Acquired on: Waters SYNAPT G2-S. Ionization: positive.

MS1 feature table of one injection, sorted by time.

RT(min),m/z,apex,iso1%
7.13,162.1125,5.3e3,-
7.13,186.0758,5.0e3,-
7.13,606.2928,4.9e3,-
7.13,126.0551,4.6e3,-
7.13,144.0657,4.5e3,-
7.13,518.3203,4.1e3,-
7.13,560.3089,3.9e3,-
7.13,524.3691,3.7e3,-
7.13,568.3380,3.5e3,-
7.13,796.5240,3.4e3,50
7.13,582.2953,3.4e3,-
7.13,544.3361,3.3e3,45
7.13,375.2220,3.0e3,-
7.13,468.2788,3.0e3,-
7.13,168.0654,2.9e3,-
7.13,522.3525,2.9e3,-
7.13,820.5204,2.3e3,-
7.13,546.3485,2.1e3,-
7.13,409.1823,2.1e3,-
7.13,100.0757,2.0e3,-
7.13,249.1351,2.0e3,-
7.13,577.2733,1.9e3,-
7.13,824.5526,1.9e3,-
7.13,181.0999,1.9e3,-
7.13,542.3196,1.8e3,-
7.13,239.1136,1.7e3,-
7.13,631.2845,1.7e3,-
7.13,409.2804,1.7e3,-
7.13,213.1239,1.5e3,-
7.13,203.1026,1.5e3,-
7.13,298.1844,1.5e3,-
7.13,251.0442,1.4e3,-
7.13,585.2898,9.9e2,-
7.13,778.3953,9.4e2,-
7.13,527.2460,8.5e2,-
7.13,415.0342,6.3e2,-
7.13,140.0017,6.0e2,-
7.19,292.2019,7.2e3,-
7.19,373.2722,5.7e3,-
7.19,297.1778,4.2e3,-
7.19,430.3148,3.8e3,-
7.19,293.2041,3.7e3,-
7.19,591.3167,3.2e3,47
7.19,178.1436,2.8e3,-
7.19,275.1744,2.3e3,-
7.19,200.1277,2.2e3,-
7.19,178.0864,1.9e3,-
7.19,365.1560,1.6e3,-
7.19,368.4234,7.2e2,-
7.27,350.2184,5.4e3,-
7.27,461.2525,3.7e3,-
7.33,360.0098,4.5e3,-
7.33,223.1078,3.7e3,-
7.33,189.1346,3.5e3,-
7.33,159.0656,3.0e3,-
7.33,348.2359,1.2e3,-
7.41,114.0508,2.2e3,-
7.41,213.1575,2.2e3,-
7.41,275.1210,1.4e3,-
7.41,211.1451,4.7e2,-
7.47,355.2625,6.3e3,-
7.47,640.2699,3.2e3,-
7.47,188.0054,2.7e3,-
7.47,248.0259,2.0e3,-
7.47,168.0320,1.7e3,-
7.47,176.1283,1.3e3,-
7.47,179.0047,1.1e3,-
7.47,104.0529,1.1e3,-
7.47,629.3107,7.0e2,-
7.47,266.1956,7.0e2,-
7.47,564.3549,6.9e2,-
7.53,240.1088,9.5e3,-
7.53,278.0648,8.6e3,-
7.53,133.0319,8.1e3,8
7.53,196.0827,4.9e3,-
7.53,760.2241,2.0e3,56
7.53,176.8758,1.8e3,-
7.53,165.0648,1.4e3,-
7.53,150.0580,1.0e3,-
7.53,160.9008,9.6e2,-
7.53,483.2213,8.1e2,-
7.53,286.1750,5.9e2,-
7.53,551.6292,5.8e2,-
7.53,195.1130,4.8e2,-
7.53,415.2517,4.7e2,-
7.61,150.0222,3.4e3,-
7.61,305.1235,1.7e3,-
7.61,612.1821,9.4e2,-
7.61,285.2215,6.1e2,-
7.61,133.0858,5.8e2,-
7.67,113.0000,2.7e3,-
7.75,268.2987,3.6e2,-
7.81,433.2466,6.7e3,-
7.81,479.2598,2.0e3,-
7.81,480.2723,1.3e3,-
7.81,648.2679,1.1e3,-
7.81,222.1701,1.1e3,-
7.89,229.1543,9.6e3,11
7.89,273.0169,7.5e3,-
7.89,648.0575,3.4e3,-
7.89,178.1436,2.7e3,-
7.89,303.2313,1.9e3,-
7.89,590.3186,1.1e3,-
7.89,108.9957,8.4e2,-
7.89,722.2544,7.0e2,-
7.95,523.0445,7.0e3,-
7.95,791.0415,6.1e3,-
7.95,148.0038,5.4e3,-
7.95,634.3132,4.3e3,-
7.95,541.0153,4.1e3,-
7.95,301.2157,1.9e3,-
7.95,525.0401,1.3e3,-
7.95,110.0073,1.2e3,-
7.95,330.0559,9.6e2,-
7.95,289.9856,7.7e2,-
7.95,331.2088,6.7e2,-
7.95,225.1235,5.5e2,-
8.01,157.0971,6.6e3,-
8.01,444.1622,5.9e3,-
8.01,208.1696,4.9e3,12
8.01,385.2788,2.4e3,-
8.01,439.1000,1.7e3,-
8.01,290.2061,1.5e3,-
8.01,252.6384,1.2e3,-
8.01,624.2936,8.2e2,-
8.01,613.1546,7.8e2,-
8.09,284.3304,2.6e3,-
8.09,305.1235,2.3e3,-
8.09,612.1748,9.3e2,-
8.09,124.0874,8.9e2,-
8.09,627.1969,8.3e2,-
8.09,706.2690,7.0e2,-
8.15,348.9292,8.2e3,-
8.15,364.9032,7.7e3,-
8.15,163.9687,5.9e3,-
8.15,495.9244,5.1e3,-
8.15,344.0315,4.9e3,-
8.15,511.8984,4.6e3,-
8.15,658.8944,4.0e3,-
8.15,174.1126,3.6e3,-
8.15,642.9199,2.8e3,-
8.15,366.9000,2.4e3,-
8.15,212.1024,2.0e3,-
8.15,513.8946,1.6e3,-
8.15,497.9225,1.5e3,-
8.15,348.0948,1.5e3,-
8.15,158.9972,1.1e3,-
8.15,327.2004,7.2e2,-
8.23,233.0628,8.7e3,-
8.23,185.9598,8.3e3,-
8.23,397.0779,5.4e3,-
8.23,261.0479,5.3e3,-
8.23,332.9555,4.5e3,-
8.23,473.9335,4.4e3,-
8.23,281.0495,3.6e3,-
8.23,169.9858,3.3e3,-
8.23,636.9036,2.8e3,-
8.23,620.9280,2.5e3,-
8.23,457.9584,2.3e3,-
8.23,479.9502,2.2e3,-
8.23,350.9265,2.0e3,-
8.23,326.9396,1.8e3,-
8.23,242.1583,1.8e3,-
8.23,164.1280,1.7e3,-
8.23,395.1669,1.4e3,-
8.23,316.9813,1.4e3,-
8.23,835.0086,1.3e3,-
8.23,405.1056,1.3e3,-
8.23,745.9427,1.1e3,-
8.23,491.9064,8.4e2,-
8.29,118.0651,8.5e3,-
8.29,521.1761,7.5e3,-
8.29,609.3000,6.1e3,-
8.29,134.1176,4.9e3,-
8.29,310.9660,3.6e3,-
8.29,833.0101,3.6e3,-
8.29,848.9814,3.1e3,-
8.29,593.3290,2.8e3,-
8.29,451.9539,2.7e3,-
8.29,240.1016,2.4e3,-
8.29,355.2630,2.1e3,-
8.29,247.0506,1.8e3,-
8.29,826.9891,1.7e3,-
8.29,598.9474,1.6e3,-
8.37,255.1448,4.3e3,-
8.37,435.9807,4.0e3,-
8.37,374.2308,2.7e3,-
8.37,298.1846,2.2e3,-
8.37,560.9965,2.1e3,-
8.37,124.0242,1.7e3,-
8.37,290.9790,1.7e3,-
8.37,387.2709,1.4e3,-
8.37,751.3828,1.3e3,-
8.37,294.9996,1.3e3,-
8.37,317.2173,1.2e3,-
8.37,458.3051,1.1e3,-
8.37,112.1123,1.0e3,-
8.37,129.1386,9.9e2,-
8.43,251.0363,7.8e3,-
8.43,171.1491,6.4e3,-
8.43,273.0055,5.2e3,-
8.43,421.1839,4.9e3,-
8.43,188.1759,4.4e3,-
8.43,400.0185,4.1e3,-
8.43,648.0505,4.1e3,-
8.43,815.8808,2.5e3,-
8.43,423.2571,2.4e3,-
8.43,319.1391,1.7e3,-
8.43,434.0968,1.6e3,-
8.43,355.0683,1.6e3,-
8.49,273.0180,9.4e3,-
8.49,496.3378,8.7e3,30
8.49,523.0446,8.3e3,-
8.49,148.0038,7.0e3,-
8.49,212.1280,7.0e3,-
8.49,482.1986,6.9e3,-
8.49,664.0298,6.4e3,-
8.49,813.0268,6.2e3,-
8.49,541.0164,4.7e3,-
8.49,143.1180,4.2e3,-
8.49,571.8354,4.0e3,75
8.49,512.2104,3.8e3,-
8.49,505.7743,3.8e3,74
8.49,184.0732,3.7e3,-
8.49,520.3369,3.6e3,-
8.49,452.1900,3.6e3,-
8.49,426.1730,3.6e3,-
8.49,411.1629,3.4e3,-
8.49,585.2269,3.2e3,-
8.49,466.2261,3.0e3,-
8.49,309.1657,2.7e3,-
8.49,797.0484,2.6e3,-
8.49,455.2842,2.2e3,-
8.49,686.3856,2.2e3,-
8.49,367.1477,2.1e3,-
8.49,166.0864,1.9e3,-
8.49,428.2854,1.9e3,-
8.49,291.1542,1.8e3,-
8.58,188.0918,6.3e3,-
8.58,423.2331,6.0e3,-
8.58,472.1779,5.0e3,-
8.58,469.0455,4.9e3,-
8.58,255.0920,4.7e3,-
8.58,292.1173,4.7e3,-
8.58,341.1222,4.6e3,-
8.58,217.1184,4.0e3,-
8.58,448.2574,3.8e3,-
8.58,579.2520,3.4e3,-
8.58,553.2343,3.0e3,-
8.58,511.2848,2.7e3,-
8.58,522.3527,2.5e3,-
8.58,524.3684,2.5e3,-
8.58,432.1278,2.5e3,-
8.58,158.0811,2.2e3,-
8.58,264.1228,1.9e3,-
8.64,371.1322,8.2e3,-
8.64,610.2576,7.7e3,-
8.64,463.1357,6.7e3,-
8.64,819.4003,5.1e3,-
8.64,359.2636,5.0e3,-
8.64,456.1838,4.7e3,-
8.64,130.0499,4.7e3,-
8.64,412.1588,4.4e3,-
8.64,551.3154,4.0e3,-
8.64,209.0921,4.0e3,-
8.64,438.1732,3.6e3,-
8.64,622.2612,2.6e3,-
8.64,497.2332,2.2e3,-
8.64,568.3367,2.1e3,-
8.72,430.3006,9.6e3,-
8.72,407.0748,8.6e3,-
8.72,291.0692,7.2e3,-
8.72,383.2019,6.1e3,-
8.72,311.1319,4.5e3,-
8.72,355.1576,4.2e3,-
8.72,324.1282,3.9e3,-
8.72,656.2819,3.1e3,-
8.72,816.3844,3.0e3,-
8.72,583.2458,2.7e3,-
8.72,553.2403,2.5e3,-
8.72,186.0757,2.3e3,-
8.72,544.3386,2.2e3,-
8.72,225.1229,1.9e3,-
8.79,342.1387,8.2e3,-
8.79,442.1683,6.9e3,-
8.79,534.2939,6.4e3,-
8.79,227.1134,6.1e3,-
8.79,198.1121,5.8e3,-
8.79,518.3179,5.6e3,-
8.79,641.3463,4.7e3,-
8.79,468.1832,4.0e3,-
8.79,196.0961,3.5e3,-
8.79,126.0549,3.2e3,-
8.79,280.0959,2.5e3,-
8.79,808.3958,2.4e3,-
8.87,241.1544,9.0e3,-
8.87,567.3838,7.3e3,-
8.87,158.1288,5.7e3,-
8.87,240.2321,4.5e3,-
8.87,260.1966,4.0e3,-
8.87,246.0965,3.5e3,-
8.87,192.1228,3.1e3,-
8.87,173.0920,3.0e3,-
8.87,310.1748,3.0e3,-
8.87,194.1172,1.8e3,-
8.93,370.0994,6.7e3,-
8.93,186.0855,4.7e3,-
8.93,178.0410,4.4e3,-
8.93,113.1072,3.4e3,-
8.99,408.0552,8.9e3,-
8.99,724.2074,7.5e3,-
8.99,209.0381,7.1e3,-
8.99,376.0865,6.8e3,-
8.99,166.9858,6.2e3,-
8.99,369.1878,6.2e3,-
8.99,201.1175,5.5e3,-
8.99,435.1599,2.8e3,-
8.99,245.0808,2.2e3,-
9.08,234.0430,6.2e3,-
9.08,179.0674,2.8e3,-
9.08,120.1020,1.7e3,-
9.08,224.1275,1.7e3,-
9.08,348.0701,1.6e3,-
9.14,684.2001,7.0e3,71
9.14,208.1695,4.9e3,-
9.14,239.1135,4.9e3,-
9.14,492.2578,4.4e3,-
9.14,213.1232,4.0e3,-
9.14,828.2951,3.7e3,-
9.14,355.0697,3.3e3,-
9.14,235.1189,3.2e3,-
9.14,281.0501,3.1e3,-
9.14,824.3674,3.1e3,-
9.14,169.1335,1.9e3,-
9.14,341.0175,1.9e3,-
9.14,226.1796,1.5e3,-
9.14,194.1539,1.4e3,-
9.14,361.3651,1.3e3,-
9.14,334.3378,1.2e3,-
9.22,195.9940,5.7e3,-
9.22,246.9323,4.7e3,-
9.22,283.1218,4.6e3,-
9.22,307.0430,3.4e3,-
9.22,284.3309,2.9e3,-
9.22,222.0453,2.8e3,-
9.22,207.0228,2.7e3,-
9.22,409.1821,1.3e3,-
9.28,381.2498,4.2e3,-
9.28,203.9314,2.3e3,-
9.28,530.2134,1.9e3,-
9.28,409.2808,1.7e3,-
9.28,701.4081,1.6e3,-
9.28,365.1565,1.4e3,-
9.36,782.7764,8.6e3,-
9.36,241.0946,6.5e3,-
9.36,779.1485,4.0e3,58
9.36,156.0420,3.7e3,-
9.36,705.1292,2.4e3,-
9.36,453.2078,1.0e3,-
9.43,190.8910,7.2e3,-
9.43,280.0089,6.0e3,-
9.43,811.6473,1.5e3,-
9.43,744.5501,1.4e3,-
9.49,168.0322,8.0e3,-
9.49,163.9777,6.7e3,-
9.49,407.2039,4.9e3,-
9.49,310.0186,4.9e3,-
9.49,311.9096,4.1e3,-
9.49,288.0742,3.8e3,-
9.57,805.6717,7.8e3,-
9.57,807.6676,5.5e3,-
9.57,189.9067,4.6e3,-
9.57,667.7610,4.6e3,-
9.57,569.7811,4.4e3,-
9.57,767.7338,4.3e3,-
9.57,747.6319,3.4e3,-
9.57,222.8227,2.8e3,-
9.57,224.8206,1.6e3,-
9.63,249.0033,5.0e3,-
9.63,176.8949,3.1e3,-
9.71,835.6930,9.3e3,-
9.71,488.8345,5.2e3,-
9.71,777.6501,4.7e3,-
9.71,250.9120,4.1e3,-
9.71,351.0683,3.8e3,-
9.71,724.7214,3.5e3,-
9.71,696.7851,3.3e3,-
9.71,160.8804,1.9e3,-
9.71,784.7001,1.4e3,-
9.78,624.7485,9.6e3,-
9.78,526.7703,9.3e3,-
9.78,428.7945,8.8e3,-
9.78,708.6919,8.7e3,20
9.78,414.7612,8.1e3,-
9.78,762.6584,7.7e3,-
9.78,388.8593,7.5e3,-
9.78,722.7249,7.0e3,-
9.78,512.7375,6.9e3,-
9.78,746.6280,6.6e3,-
9.78,808.6655,6.5e3,-
